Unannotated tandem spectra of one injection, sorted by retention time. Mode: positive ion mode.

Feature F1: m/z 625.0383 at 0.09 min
> 622.0289,100
> 623.0322,18
> 540.0062,12
> 477.9893,5
> 558.0164,4
> 475.9944,3
> 393.9716,2
> 455.9872,2
> 413.9771,2
> 415.9727,2

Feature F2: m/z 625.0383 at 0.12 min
> 622.0289,100
> 623.0313,18
> 540.0062,13
> 477.9894,5
> 558.0161,5
> 393.9714,3
> 475.9938,3
> 413.9767,2
> 455.9871,2
> 415.9724,2

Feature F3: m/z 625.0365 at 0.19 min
> 622.0291,100
> 623.0321,18
> 540.0064,12
> 477.9899,5
> 558.0170,5
> 475.9935,3
> 393.9709,2
> 455.9870,2
> 413.9772,2
> 415.9731,2

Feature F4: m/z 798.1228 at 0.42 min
> 160.0765,100
> 622.0288,20
> 177.1032,17
> 161.0795,13
> 623.0314,4
> 178.1060,3
> 162.0827,1

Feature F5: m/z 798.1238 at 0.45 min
> 160.0765,100
> 622.0276,19
> 177.1028,16
> 161.0798,12
> 623.0300,3
> 178.1056,2
> 132.0810,1

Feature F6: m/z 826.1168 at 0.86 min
> 622.0289,100
> 188.0715,28
> 623.0300,18
> 205.0976,11
> 189.0743,4
> 146.0594,3
> 624.0320,3
> 540.0018,2
> 206.0996,2
> 144.0835,1

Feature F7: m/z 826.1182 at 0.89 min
> 622.0291,100
> 188.0715,27
> 623.0307,16
> 205.0974,11
> 189.0732,4
> 146.0597,3
> 624.0359,2
> 206.1009,2
> 540.0010,1

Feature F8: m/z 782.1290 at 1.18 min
> 144.0815,100
> 622.0302,24
> 161.1088,19
> 145.0839,12
> 623.0341,5
> 162.1128,2
> 143.0737,1
> 624.0286,1
> 144.0313,1

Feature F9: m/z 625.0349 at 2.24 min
> 622.0291,100
> 623.0322,18
> 540.0063,12
> 558.0162,5
> 477.9902,4
> 475.9929,3
> 393.9698,2
> 455.9873,2
> 541.0097,2
> 415.9723,2

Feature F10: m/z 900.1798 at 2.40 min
> 279.1577,100
> 644.0099,71
> 280.1601,15
> 645.0202,8
> 381.1209,4

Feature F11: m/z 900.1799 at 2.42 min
> 279.1573,100
> 644.0123,68
> 280.1598,32
> 645.0192,11
> 381.1216,4

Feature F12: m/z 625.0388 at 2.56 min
> 622.0288,100
> 623.0318,18
> 540.0065,12
> 477.9899,4
> 558.0169,4
> 475.9954,2
> 455.9881,2
> 393.9704,2
> 413.9781,2
> 415.9732,2

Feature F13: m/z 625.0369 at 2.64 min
> 622.0287,100
> 623.0311,18
> 540.0051,11
> 477.9899,5
> 558.0167,4
> 475.9933,3
> 455.9878,2
> 393.9710,2
> 413.9768,2
> 541.0078,2

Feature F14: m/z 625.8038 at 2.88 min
> 623.0317,100
> 622.0287,55
> 624.0332,17
> 540.0063,10
> 541.0072,10
> 477.9897,6
> 558.0156,5
> 559.0179,5
> 393.9713,4
> 331.9541,4

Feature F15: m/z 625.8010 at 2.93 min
> 623.0316,100
> 622.0286,65
> 624.0328,17
> 541.0085,10
> 540.0052,9
> 477.9883,6
> 558.0176,5
> 559.0187,4
> 393.9687,4
> 413.9793,4

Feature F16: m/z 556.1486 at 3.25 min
> 153.0178,100
> 273.0768,29
> 300.1553,16
> 203.0998,12
> 154.0230,11
> 446.2445,10
> 543.2975,10
> 349.1865,8
> 141.1002,8
> 169.0975,8

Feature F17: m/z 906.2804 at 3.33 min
> 308.0920,100
> 179.0497,38
> 461.1461,29
> 563.1762,23
> 395.1151,17
> 485.1505,15
> 233.0609,15
> 407.1130,15
> 431.1301,15
> 383.1093,15

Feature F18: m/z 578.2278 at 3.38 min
> 191.1437,100
> 209.1549,85
> 173.1341,16
> 210.1560,15
> 192.1475,13
> 481.2667,12
> 135.0803,9
> 241.1222,7
> 149.0981,7
> 217.1249,7

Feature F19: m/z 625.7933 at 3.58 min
> 623.0322,100
> 622.0297,54
> 624.0334,16
> 540.0073,11
> 541.0070,10
> 616.7867,6
> 477.9919,5
> 558.0151,4
> 617.2917,4
> 535.7621,4

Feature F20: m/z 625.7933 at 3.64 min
> 623.0320,100
> 622.0291,58
> 535.7610,50
> 536.2623,32
> 457.2063,25
> 624.0352,19
> 536.7640,14
> 540.0064,14
> 592.3840,12
> 625.7911,12

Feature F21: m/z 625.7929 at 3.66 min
> 623.0316,100
> 622.0292,61
> 624.0314,19
> 540.0056,13
> 535.7645,11
> 536.2643,8
> 541.0073,8
> 477.9919,6
> 558.0187,5
> 457.2068,5

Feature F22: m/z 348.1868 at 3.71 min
> 123.0449,100
> 222.1135,71
> 303.0516,20
> 293.1852,17
> 165.0555,9
> 223.1199,7
> 143.0961,5
> 294.1906,5
> 137.0606,5
> 129.1413,4

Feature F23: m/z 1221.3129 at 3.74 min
> 303.0507,100
> 465.1034,16
> 304.0542,15
> 466.1068,4
> 305.0563,3
> 611.1613,3
> 129.0556,2
> 147.0655,2

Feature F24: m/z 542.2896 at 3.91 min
> 535.7616,100
> 457.2057,47
> 536.2624,36
> 430.3312,17
> 457.7069,15
> 255.2119,12
> 536.7654,11
> 448.3453,11
> 161.1328,9
> 449.3483,8

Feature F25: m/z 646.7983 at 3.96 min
> 457.2057,100
> 457.7068,61
> 556.7659,49
> 526.7534,40
> 135.0812,40
> 273.2220,34
> 149.0964,28
> 512.2441,28
> 557.2696,27
> 255.2114,26

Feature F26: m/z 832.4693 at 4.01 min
> 814.4581,100
> 754.4378,90
> 815.4640,51
> 755.4413,44
> 592.3860,26
> 574.3758,26
> 634.3953,13
> 816.4667,12
> 756.4441,11
> 575.3773,11

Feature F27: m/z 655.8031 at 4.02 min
> 592.3853,100
> 652.4058,74
> 593.3882,64
> 653.4090,53
> 430.3329,48
> 412.3217,37
> 273.2217,33
> 431.3360,23
> 383.2953,21
> 413.3246,17

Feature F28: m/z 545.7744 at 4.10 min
> 535.7616,100
> 457.2065,55
> 536.2629,50
> 457.7085,27
> 536.7645,22
> 430.3322,10
> 161.1328,10
> 255.2110,10
> 458.2101,9
> 537.2654,9

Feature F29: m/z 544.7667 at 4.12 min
> 535.7617,100
> 536.2629,65
> 457.2066,54
> 457.7074,31
> 430.3311,26
> 536.7653,23
> 448.3428,15
> 255.2104,14
> 161.1335,12
> 145.0510,12

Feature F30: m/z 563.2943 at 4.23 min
> 535.7616,100
> 526.7565,44
> 457.2059,42
> 536.2637,38
> 527.2584,16
> 457.7089,16
> 490.3539,14
> 512.2426,13
> 430.3322,12
> 536.7640,10

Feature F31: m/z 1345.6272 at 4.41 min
> 415.3213,100
> 416.3252,29
> 577.3750,12
> 417.3332,12
> 295.1022,6
> 163.0607,5
> 578.3771,4
> 413.3072,3
> 325.1145,3
> 579.3865,3

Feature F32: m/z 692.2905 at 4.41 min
> 692.2892,100
> 464.7187,26
> 464.2187,24
> 626.7726,24
> 145.0483,23
> 528.2524,21
> 423.0862,19
> 404.1990,18
> 397.3144,16
> 627.2786,16

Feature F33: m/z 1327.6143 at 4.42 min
> 415.3215,100
> 417.3369,47
> 416.3244,28
> 579.3876,17
> 418.3416,14
> 577.3743,14
> 295.1037,11
> 163.0610,10
> 325.1132,9
> 397.3127,7

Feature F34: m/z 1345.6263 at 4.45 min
> 415.3224,100
> 416.3244,31
> 577.3768,17
> 417.3345,9
> 295.1012,9
> 163.0602,7
> 419.3567,7
> 401.3428,6
> 578.3800,6
> 418.3409,5

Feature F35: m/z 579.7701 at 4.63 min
> 549.7570,100
> 550.2622,82
> 457.2087,67
> 255.2127,37
> 457.7085,25
> 435.2736,23
> 550.7607,23
> 560.3952,20
> 579.7639,20
> 128.0699,15

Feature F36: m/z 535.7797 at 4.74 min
> 535.7789,100
> 430.3690,13
> 526.7783,11
> 527.2803,8
> 431.3765,8
> 527.7852,6
> 457.2055,4
> 161.1348,4
> 145.0486,4
> 127.0412,4

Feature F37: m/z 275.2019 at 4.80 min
> 153.0191,100
> 147.0450,28
> 119.0499,11
> 273.0771,9
> 154.0218,8
> 91.0551,4
> 123.0445,3
> 148.0478,2
> 155.0256,2
> 255.0646,2

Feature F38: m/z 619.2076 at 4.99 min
> 540.0068,100
> 477.9887,38
> 558.0179,35
> 475.9941,21
> 393.9691,18
> 455.9885,17
> 413.9775,13
> 415.9734,13
> 351.9593,9
> 331.9540,8

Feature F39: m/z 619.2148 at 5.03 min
> 540.0067,100
> 477.9906,46
> 558.0162,41
> 475.9939,22
> 393.9705,19
> 455.9897,17
> 413.9770,15
> 415.9748,12
> 331.9540,9
> 351.9594,8

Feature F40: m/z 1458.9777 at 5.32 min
> 1457.3110,100
> 1456.9762,77
> 1456.6447,34
> 116.0714,13
> 1458.9728,13
> 1418.9585,11
> 1419.2915,11
> 1419.6169,8
> 229.1577,8
> 1418.6250,7

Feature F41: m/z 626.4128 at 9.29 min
> 623.0322,100
> 624.0323,27
> 541.0125,11
> 559.0237,5
> 540.0060,4
> 476.9980,4
> 626.4113,4
> 542.0092,3
> 478.9871,3
> 456.9943,3

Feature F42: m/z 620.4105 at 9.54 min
> 540.0066,100
> 477.9897,49
> 558.0174,36
> 475.9936,25
> 455.9885,22
> 393.9721,20
> 541.0112,15
> 620.4117,15
> 413.9781,14
> 415.9732,14

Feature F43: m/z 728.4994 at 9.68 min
> 599.5016,100
> 600.5118,42
> 728.4929,42
> 148.9985,22
> 601.5145,16
> 725.5004,15
> 337.2756,9
> 263.2385,9
> 577.5166,8
> 264.2423,8

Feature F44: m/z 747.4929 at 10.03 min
> 745.4764,100
> 148.9987,80
> 747.4915,68
> 621.4837,41
> 467.2525,26
> 622.4870,26
> 599.5038,22
> 489.2346,11
> 301.2073,10
> 744.4677,9

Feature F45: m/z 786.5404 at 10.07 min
> 786.5380,100
> 184.0732,46
> 783.5425,6

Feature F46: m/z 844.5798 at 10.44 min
> 844.5796,100
> 773.5148,5
> 513.1567,4

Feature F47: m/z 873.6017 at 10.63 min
> 873.6011,100
> 745.4821,33
> 746.4787,9
> 226.9507,8
> 747.4899,8
> 743.4554,6
> 342.7702,5
> 216.9231,5

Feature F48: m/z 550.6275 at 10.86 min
> 550.6302,100
> 80.9493,11
> 216.9259,6

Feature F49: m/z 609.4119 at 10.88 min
> 609.4137,100
> 216.9182,5

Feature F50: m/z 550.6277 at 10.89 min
> 550.6281,100
> 216.9234,5
> 90.9799,5

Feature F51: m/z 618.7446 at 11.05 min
> 540.0067,100
> 477.9895,39
> 558.0170,33
> 475.9933,32
> 393.9731,27
> 413.9789,26
> 455.9845,24
> 415.9742,22
> 618.7457,22
> 331.9543,16

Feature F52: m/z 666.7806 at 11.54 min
> 666.7786,100
> 226.9546,31
> 311.2905,29
> 436.9474,25

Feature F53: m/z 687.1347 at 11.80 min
> 687.1354,100
> 685.4363,77
> 317.8795,7
> 295.8961,7
> 216.9284,5
> 226.9526,5
> 253.9308,4
> 684.9438,3

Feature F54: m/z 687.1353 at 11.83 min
> 687.1360,100
> 685.4345,28
> 226.9524,8
> 295.8961,8
> 317.8788,8
> 216.9240,5
> 253.9291,4
> 368.9607,3
> 158.9668,3
> 616.5844,3

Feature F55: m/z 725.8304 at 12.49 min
> 725.8322,100
> 723.4956,13
> 148.9988,12
> 597.4839,10
> 226.9539,8
> 216.9261,8
> 575.5005,5
> 685.4545,3
> 598.4903,3

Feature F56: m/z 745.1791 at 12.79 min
> 745.1773,100
> 295.8982,9
> 226.9534,6
> 158.9627,6
> 301.2132,5
> 743.4724,4

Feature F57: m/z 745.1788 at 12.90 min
> 745.1776,100
> 220.9537,4
> 295.8979,3
> 743.4542,3
> 621.4811,2

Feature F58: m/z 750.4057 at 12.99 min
> 709.3802,100
> 711.3845,50
> 710.3856,49
> 712.3868,20
> 148.9966,10
> 317.8777,5
> 745.8522,4
> 544.9268,4

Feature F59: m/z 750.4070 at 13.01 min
> 709.3823,100
> 710.3872,64
> 711.3770,60
> 712.3812,20
> 148.9970,10
> 226.9499,9
> 747.4822,9
> 317.8798,6
> 216.9205,4
> 625.5224,4

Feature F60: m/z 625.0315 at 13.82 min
> 622.0289,100
> 623.0319,19
> 540.0062,12
> 477.9889,5
> 558.0165,5
> 475.9940,3
> 393.9703,2
> 455.9876,2
> 413.9765,2
> 415.9714,2

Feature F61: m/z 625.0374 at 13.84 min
> 622.0287,100
> 623.0317,18
> 540.0063,11
> 477.9901,5
> 558.0171,4
> 475.9939,3
> 393.9709,3
> 455.9867,2
> 413.9776,2
> 415.9728,2

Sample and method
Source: Solanum lycopersicum
Acquired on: maXis
Extract: ethanol-water (19:1)
Material: tomato fruit
Setting: Grocery Store
Method: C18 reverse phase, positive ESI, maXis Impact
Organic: yes
Treatment: fresh
Strain: cherry tomato
Title: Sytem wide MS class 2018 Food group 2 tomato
